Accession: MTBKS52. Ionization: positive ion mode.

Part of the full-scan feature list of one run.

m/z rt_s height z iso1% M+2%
250.177 1008 1.2e1 - - -
441.362 1008 1.1e1 - - -
338.342 1009 5.2e1 - - -
593.572 1009 3.4e1 - - -
655.561 1009 1.6e1 - - -
574.522 1009 3.5e1 - - -
678.684 1009 3.1e1 - - -
415.294 1009 2.9e1 - - -
532.472 1009 2.6e1 - - -
700.661 1009 2.0e1 - - -
519.458 1009 1.9e1 - - -
410.360 1009 1.6e1 - - -
544.473 1009 1.6e1 - - -
475.395 1009 8.7e0 - - -
630.593 1010 3.7e1 - - -
496.481 1010 2.5e1 - - -
702.682 1010 2.2e1 - - -
494.471 1010 1.9e1 - - -
536.507 1010 4.6e1 - - -
313.235 1010 3.7e1 - - -
619.598 1010 3.1e1 - - -
506.471 1010 1.8e1 - - -
650.644 1011 5.0e1 - - -
644.609 1011 3.4e1 - - -
581.592 1011 3.1e1 - - -
598.511 1011 2.9e1 - - -
708.490 1011 1.3e1 - - -
558.073 1011 1.0e1 - - -
524.516 1011 4.4e1 - - -
401.291 1011 4.3e1 - - -
609.606 1011 4.0e1 - - -
549.499 1011 2.7e1 - - -
573.501 1011 2.5e1 - - -
551.179 1011 2.4e1 - - -
706.701 1011 2.4e1 - - -
498.497 1011 2.3e1 - - -
527.541 1011 1.6e1 - - -
655.588 1011 1.4e1 - - -
339.348 1011 1.1e1 - - -
557.093 1012 2.5e1 - - -
626.546 1012 1.4e1 - - -
598.632 1012 1.4e1 - - -
481.447 1012 1.3e1 - - -
569.562 1012 2.7e1 - - -
556.575 1012 2.4e1 - - -
129.990 1012 1.8e1 - - -
357.261 1013 4.7e1 - - -
652.665 1013 3.0e1 1 57 -
558.494 1013 2.9e1 - - -
637.635 1013 2.8e1 - - -
355.271 1013 2.5e1 - - -
597.595 1013 2.5e1 - - -
141.956 1013 2.4e1 - - -
170.094 1013 1.5e1 - - -
586.518 1013 2.6e1 - - -
645.598 1013 2.4e1 - - -
692.683 1013 2.3e1 - - -
486.487 1013 1.6e1 - - -
226.959 1013 1.1e1 - - -
607.593 1014 4.6e1 - - -
616.577 1014 4.1e1 - - -
638.647 1014 3.4e1 - - -
522.488 1014 3.0e1 - - -
217.102 1014 2.5e1 - - -
507.458 1014 2.3e1 - - -
341.265 1014 2.1e1 - - -
533.348 1014 1.9e1 - - -
544.474 1014 1.6e1 - - -
508.484 1014 3.5e1 - - -
520.482 1014 3.0e1 - - -
719.521 1014 2.3e1 - - -
215.130 1014 1.1e1 - - -
632.606 1015 5.0e1 - - -
526.537 1015 3.2e1 - - -
105.956 1015 1.3e1 - - -
607.578 1015 4.5e1 - - -
676.662 1015 4.5e1 - - -
588.550 1015 3.8e1 - - -
512.508 1015 3.0e1 - - -
555.561 1015 2.2e1 - - -
641.573 1015 1.6e1 - - -
584.619 1015 1.5e1 - - -
662.647 1016 4.5e1 - - -
686.630 1016 2.9e1 - - -
639.644 1016 2.4e1 - - -
560.505 1016 3.7e1 - - -
523.497 1016 2.5e1 - - -
716.709 1016 1.7e1 - - -
621.614 1017 4.2e1 - - -
660.633 1017 4.0e1 - - -
633.611 1017 2.9e1 - - -
521.482 1017 2.4e1 - - -
613.536 1017 1.5e1 - - -
664.455 1017 1.2e1 - - -
182.189 1017 5.3e1 - - -
576.548 1017 4.8e1 - - -
549.518 1017 2.5e1 - - -
557.475 1017 1.9e1 - - -
673.614 1017 1.7e1 - - -
636.631 1018 5.2e1 - - -
624.640 1018 4.1e1 - - -
537.515 1018 2.9e1 - - -
494.460 1018 2.3e1 - - -
572.513 1018 1.8e1 - - -
504.450 1018 1.7e1 - - -
632.595 1019 5.0e1 - - -
525.505 1019 2.8e1 - - -
702.677 1019 2.3e1 - - -
527.424 1019 1.4e1 - - -
665.669 1019 1.3e1 - - -
385.282 1019 3.3e1 - - -
542.571 1019 1.5e1 - - -
603.553 1020 2.2e1 - - -
698.640 1021 4.1e1 - - -
685.434 1021 3.2e1 - - -
193.158 1021 2.3e1 - - -
517.436 1021 2.0e1 - - -
951.566 1021 1.9e1 - - -
540.548 1021 4.6e1 - - -
534.498 1021 3.6e1 - - -
557.469 1021 3.1e1 - - -
533.358 1021 2.0e1 - - -
927.245 1021 1.2e1 - - -
593.580 1022 4.4e1 - - -
574.526 1022 4.4e1 - - -
556.566 1022 3.9e1 - - -
707.504 1022 2.6e1 - - -
541.434 1022 1.9e1 - - -
515.426 1022 1.8e1 - - -
524.510 1022 4.5e1 - - -
621.596 1022 3.8e1 - - -
714.693 1022 2.3e1 - - -
562.531 1023 5.6e1 - - -
637.636 1023 3.5e1 - - -
558.501 1023 3.0e1 - - -
670.608 1023 2.9e1 - - -
651.667 1023 2.8e1 - - -
703.687 1023 2.1e1 - - -
694.714 1023 1.8e1 - - -
625.504 1023 1.4e1 - - -
522.497 1023 4.9e1 - - -
510.499 1023 3.8e1 - - -
603.569 1023 3.2e1 - - -
313.232 1023 3.2e1 - - -
533.471 1023 3.2e1 - - -
575.401 1023 2.1e1 - - -
712.663 1023 1.9e1 - - -
758.219 1023 1.6e1 - - -
627.529 1023 1.3e1 - - -
630.596 1024 4.8e1 - - -
619.585 1024 4.7e1 - - -
526.525 1024 4.6e1 - - -
656.603 1024 3.9e1 - - -
520.477 1024 3.8e1 - - -
623.626 1024 3.6e1 - - -
424.376 1024 1.9e1 - - -
624.506 1024 1.5e1 - - -
658.606 1024 5.1e1 - - -
690.686 1024 4.1e1 - - -
546.499 1024 4.1e1 - - -
577.536 1024 3.3e1 - - -
494.470 1024 2.7e1 - - -
492.442 1024 2.1e1 - - -
685.652 1024 2.1e1 - - -
516.443 1024 1.8e1 - - -
730.737 1024 1.8e1 - - -
724.652 1024 1.6e1 - - -
655.532 1024 1.2e1 - - -
524.519 1025 5.4e1 - - -
644.600 1025 4.9e1 - - -
652.662 1025 4.3e1 - - -
565.542 1025 3.8e1 - - -
647.632 1025 3.3e1 - - -
539.539 1025 3.3e1 - - -
537.514 1025 3.2e1 - - -
679.701 1025 2.5e1 - - -
170.101 1025 1.3e1 - - -
740.703 1025 1.2e1 - - -
616.567 1025 5.3e1 - - -
560.512 1025 3.6e1 - - -
509.475 1025 3.3e1 - - -
506.459 1025 3.3e1 - - -
642.596 1025 3.3e1 - - -
663.658 1025 3.1e1 - - -
587.508 1025 2.9e1 - - -
491.434 1025 2.5e1 - - -
265.965 1025 2.2e1 - - -
689.663 1025 2.2e1 - - -
569.449 1025 1.9e1 - - -
527.418 1025 1.8e1 - - -
182.189 1026 5.5e1 - - -
548.504 1026 5.1e1 - - -
609.607 1026 4.6e1 - - -
391.280 1026 3.8e1 - - -
700.656 1026 3.4e1 - - -
313.238 1026 3.2e1 - - -
102.089 1026 2.3e1 - - -
749.543 1026 1.2e1 - - -
628.554 1026 5.0e1 - - -
534.503 1026 4.5e1 - - -
521.472 1026 3.3e1 - - -
355.284 1026 3.0e1 - - -
261.129 1026 1.7e1 - - -
795.565 1026 1.2e1 - - -
595.589 1027 4.9e1 - - -
549.506 1027 3.5e1 - - -
637.648 1027 3.3e1 - - -
371.275 1027 3.1e1 - - -
601.544 1027 2.7e1 - - -
401.287 1027 4.8e1 - - -
508.481 1027 3.6e1 - - -
561.501 1027 3.1e1 - - -
129.987 1027 3.0e1 - - -
495.450 1027 2.4e1 - - -
519.470 1027 2.3e1 - - -
327.248 1027 1.7e1 - - -
474.382 1027 1.3e1 - - -
644.606 1028 5.5e1 1 47 -
630.588 1028 5.4e1 - - -
441.303 1028 5.1e1 - - -
419.316 1028 4.2e1 - - -
102.127 1028 3.6e1 - - -
482.446 1028 3.1e1 - - -
579.559 1028 4.4e1 - - -
546.492 1028 4.3e1 - - -
670.614 1028 3.6e1 - - -
532.480 1028 3.4e1 - - -
584.598 1028 3.0e1 - - -
533.474 1029 2.8e1 - - -
518.465 1029 2.8e1 - - -
507.457 1029 2.6e1 - - -
313.230 1029 2.6e1 - - -
495.461 1029 2.1e1 - - -
691.683 1029 2.1e1 - - -
359.227 1029 2.0e1 - - -
444.329 1029 1.9e1 - - -
699.650 1029 1.5e1 - - -
702.688 1029 3.6e1 - - -
677.678 1029 2.9e1 - - -
519.453 1029 2.1e1 - - -
500.522 1029 2.0e1 - - -
304.976 1029 1.4e1 - - -
688.668 1030 4.3e1 - - -
217.100 1030 2.9e1 - - -
103.956 1030 2.6e1 - - -
714.682 1030 2.5e1 - - -
466.428 1030 2.1e1 - - -
393.297 1030 1.9e1 - - -
515.394 1030 1.3e1 - - -
562.526 1030 5.3e1 - - -
399.306 1030 4.8e1 - - -
534.493 1030 3.9e1 - - -
690.670 1030 3.0e1 - - -
545.465 1030 2.7e1 - - -
514.536 1030 2.6e1 - - -
717.700 1030 1.7e1 - - -
399.314 1031 5.2e1 - - -
548.511 1031 5.0e1 - - -
721.505 1031 3.6e1 1 71 -
844.634 1031 3.6e1 1 62 -
391.287 1031 2.7e1 - - -
625.645 1031 2.0e1 - - -
505.435 1031 1.8e1 - - -
158.962 1031 1.7e1 - - -
709.722 1031 1.4e1 - - -
146.980 1031 4.8e1 - - -
633.605 1031 4.2e1 - - -
737.542 1031 3.8e1 - - -
523.502 1031 2.8e1 - - -
535.485 1031 2.8e1 - - -
643.581 1031 2.4e1 - - -
573.516 1031 1.8e1 - - -
492.455 1031 1.8e1 - - -
609.614 1032 5.5e1 - - -
701.400 1032 5.5e1 - - -
743.487 1032 4.8e1 - - -
577.556 1032 3.1e1 - - -
525.512 1032 2.6e1 - - -
1349.881 1032 1.9e1 - - -
420.313 1032 1.7e1 - - -
105.957 1032 1.3e1 - - -
443.332 1032 5.0e1 - - -
401.282 1032 4.6e1 - - -
635.632 1032 4.3e1 - - -
674.647 1032 4.1e1 - - -
526.533 1032 3.9e1 - - -
600.548 1032 3.7e1 - - -
551.533 1032 3.3e1 - - -
688.648 1033 4.1e1 - - -
537.512 1033 3.5e1 - - -
496.462 1033 2.9e1 - - -
629.572 1033 2.1e1 - - -
708.720 1033 1.9e1 - - -
702.674 1034 3.2e1 - - -
597.611 1034 2.9e1 - - -
661.646 1034 2.8e1 - - -
401.288 1034 5.1e1 - - -
421.328 1034 2.9e1 - - -
675.662 1034 2.5e1 - - -
102.090 1034 2.3e1 - - -
459.335 1034 2.2e1 - - -
542.569 1034 2.1e1 - - -
265.965 1034 2.0e1 - - -
341.265 1034 2.0e1 - - -
111.016 1034 1.5e1 - - -
522.491 1035 4.9e1 - - -
588.547 1035 4.9e1 - - -
619.600 1035 4.4e1 - - -
559.498 1035 2.4e1 - - -
707.506 1035 2.4e1 - - -
665.681 1035 2.2e1 - - -
124.087 1035 1.7e1 - - -
577.385 1035 1.2e1 - - -
656.601 1035 4.1e1 - - -
419.324 1035 3.0e1 - - -
677.666 1035 2.5e1 - - -
527.427 1035 2.1e1 - - -
452.395 1035 2.1e1 - - -
740.701 1035 1.5e1 - - -
715.197 1035 1.4e1 - - -
524.510 1036 5.6e1 - - -
630.593 1036 5.3e1 - - -
487.361 1036 4.7e1 - - -
678.685 1036 3.8e1 - - -
498.497 1036 2.2e1 - - -
441.288 1036 4.0e1 - - -
684.193 1036 3.8e1 - - -
520.483 1036 3.4e1 - - -
217.105 1036 3.0e1 - - -
526.413 1036 2.5e1 - - -
689.673 1036 2.3e1 - - -
485.364 1036 1.8e1 - - -
690.675 1037 4.8e1 1 53 -
670.635 1037 3.0e1 - - -
494.462 1037 2.6e1 - - -
226.955 1037 2.3e1 - - -
667.665 1037 2.1e1 - - -
504.437 1037 2.1e1 - - -
529.429 1037 2.1e1 - - -
548.514 1037 5.5e1 - - -
638.654 1037 4.3e1 - - -
546.494 1037 3.7e1 - - -
680.690 1037 3.4e1 - - -
719.711 1037 1.9e1 - - -
399.306 1038 5.6e1 - - -
676.659 1038 4.9e1 - - -
619.587 1038 4.3e1 - - -
642.578 1038 3.6e1 - - -
429.317 1038 3.4e1 - - -
512.509 1038 3.4e1 - - -
716.707 1038 2.5e1 - - -
706.711 1038 2.5e1 - - -
341.261 1038 2.5e1 - - -
545.465 1038 2.5e1 - - -
685.200 1038 2.5e1 - - -
543.446 1038 2.1e1 - - -
612.638 1038 2.0e1 - - -
581.581 1038 4.5e1 - - -
605.569 1038 4.1e1 - - -
617.576 1038 3.0e1 - - -
183.190 1038 1.3e1 - - -
443.326 1039 5.2e1 - - -
399.309 1039 5.0e1 - - -
628.565 1039 3.9e1 - - -
591.558 1039 3.8e1 - - -
686.654 1039 3.7e1 - - -
684.643 1039 2.7e1 - - -
421.332 1039 2.6e1 - - -
261.128 1039 1.9e1 - - -
562.530 1039 5.5e1 - - -
551.529 1039 3.7e1 - - -
563.522 1039 3.2e1 - - -
358.256 1039 1.4e1 - - -
579.558 1040 5.1e1 - - -
603.564 1040 3.9e1 - - -
694.710 1040 3.4e1 - - -
532.469 1040 3.4e1 - - -
569.563 1040 3.2e1 - - -
415.302 1040 2.7e1 - - -
559.489 1040 2.4e1 - - -
655.605 1040 1.6e1 - - -
358.265 1040 1.4e1 - - -
461.382 1040 8.2e0 - - -
600.536 1040 3.7e1 - - -
583.584 1040 3.5e1 - - -
429.309 1040 3.3e1 - - -
702.689 1040 3.2e1 - - -
558.497 1040 3.0e1 - - -
549.509 1040 2.5e1 - - -
607.586 1041 4.1e1 - - -
621.433 1041 3.1e1 - - -
631.590 1041 2.8e1 - - -
541.559 1041 2.5e1 - - -
695.466 1041 1.9e1 - - -
657.599 1041 1.9e1 - - -
173.083 1041 1.0e1 - - -
741.695 1041 8.1e0 - - -
540.536 1041 5.5e1 - - -
534.502 1041 5.0e1 - - -
633.603 1041 4.4e1 - - -
